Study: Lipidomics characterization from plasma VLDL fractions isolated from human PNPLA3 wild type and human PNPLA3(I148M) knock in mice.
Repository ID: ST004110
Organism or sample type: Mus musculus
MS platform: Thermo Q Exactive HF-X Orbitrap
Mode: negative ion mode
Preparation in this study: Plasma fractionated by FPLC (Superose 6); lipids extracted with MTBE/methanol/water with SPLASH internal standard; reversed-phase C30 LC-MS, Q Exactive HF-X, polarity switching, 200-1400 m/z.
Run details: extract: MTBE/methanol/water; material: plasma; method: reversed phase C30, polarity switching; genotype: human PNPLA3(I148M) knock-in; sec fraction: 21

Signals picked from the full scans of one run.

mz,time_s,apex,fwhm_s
1029.8725,1054,6.1e4,4
552.9429,1055,9.6e4,16
247.0941,1055,5.8e4,12
528.4693,1056,7.9e4,9
221.1542,1056,5.7e4,6
247.7950,1057,8.7e4,22
550.9453,1058,8.9e4,11
313.0464,1058,8.2e4,21
245.9890,1058,5.6e4,9
232.9319,1058,1.1e5,49
288.9364,1058,7.6e4,21
983.8400,1059,1.3e5,6
399.9601,1059,1.2e5,36
249.0234,1060,1.4e5,12
536.9293,1060,1.1e5,50
658.8206,1060,7.6e4,10
582.9087,1060,7.3e4,41
758.9436,1060,6.5e4,7
583.5297,1060,5.9e4,4
238.0077,1061,8.1e4,18
369.1031,1063,1.0e5,104
709.6469,1063,7.4e4,18
372.1272,1064,8.1e4,13
467.9483,1064,6.9e4,11
413.0905,1065,8.0e4,53
634.8818,1065,5.5e4,6
249.9639,1065,2.1e5,72
228.9054,1065,6.2e4,10
248.9493,1066,1.8e5,7
534.9314,1067,7.3e4,8
550.9450,1068,9.6e4,22
249.2142,1068,9.6e4,12
468.4508,1068,5.5e4,5
331.1131,1068,5.3e4,7
239.9028,1069,7.4e4,18
845.6757,1070,1.3e5,9
427.9713,1070,8.6e4,23
208.0493,1070,6.7e4,11
238.9318,1070,5.3e4,5
229.1071,1070,4.9e4,5
346.9974,1071,9.7e4,36
278.1111,1071,9.2e4,10
640.8099,1071,7.5e4,11
455.4111,1071,6.7e4,6
481.4633,1072,2.1e5,101
358.0867,1072,8.9e4,41
414.1245,1072,8.6e4,26
230.0415,1072,7.3e4,4
439.8894,1073,1.0e5,17
624.8598,1073,9.3e4,65
714.6248,1073,6.8e4,5
245.9889,1073,6.7e4,10
396.8916,1073,7.3e4,7
334.8977,1073,5.8e4,7
582.8822,1074,6.3e4,12
758.9421,1074,5.5e4,8
362.9414,1075,1.1e5,100
568.8928,1076,9.3e4,18
1029.8723,1076,7.5e4,8
264.9344,1077,8.8e4,8
231.0484,1077,8.4e4,43
230.0976,1077,6.6e4,9
224.8676,1078,1.6e5,36
638.8127,1078,5.6e4,7
216.1178,1079,9.2e4,25
428.1020,1079,7.1e4,10
719.5869,1079,6.5e4,8
244.1066,1080,6.1e4,18
278.1109,1080,8.8e4,4
467.9478,1081,7.4e4,7
250.9645,1081,7.2e4,11
384.0835,1081,6.0e4,7
372.1271,1082,9.4e4,18
457.1666,1082,7.6e4,11
344.0910,1082,6.5e4,7
238.9318,1082,6.1e4,11
690.9555,1083,8.8e4,28
249.0098,1084,1.5e5,10
551.5415,1084,8.4e4,40
358.0868,1084,8.0e4,15
300.0816,1085,8.2e4,71
427.1563,1085,6.5e4,10
228.9053,1086,1.1e5,14
582.8818,1087,6.3e4,6
540.5095,1087,6.1e4,9
230.0975,1087,8.8e4,9
701.5850,1087,7.8e4,29
496.4829,1087,7.7e4,11
241.0947,1087,7.5e4,9
301.5242,1087,6.2e4,11
356.9012,1088,9.8e4,6
472.9363,1088,7.3e4,7
468.4511,1089,7.6e4,6
278.1109,1090,1.0e5,5
550.8800,1090,8.9e4,19
439.8891,1090,5.5e4,6
248.7293,1091,1.2e5,42
734.5935,1091,9.2e4,4
239.9030,1091,7.7e4,10
442.8944,1091,6.6e4,6
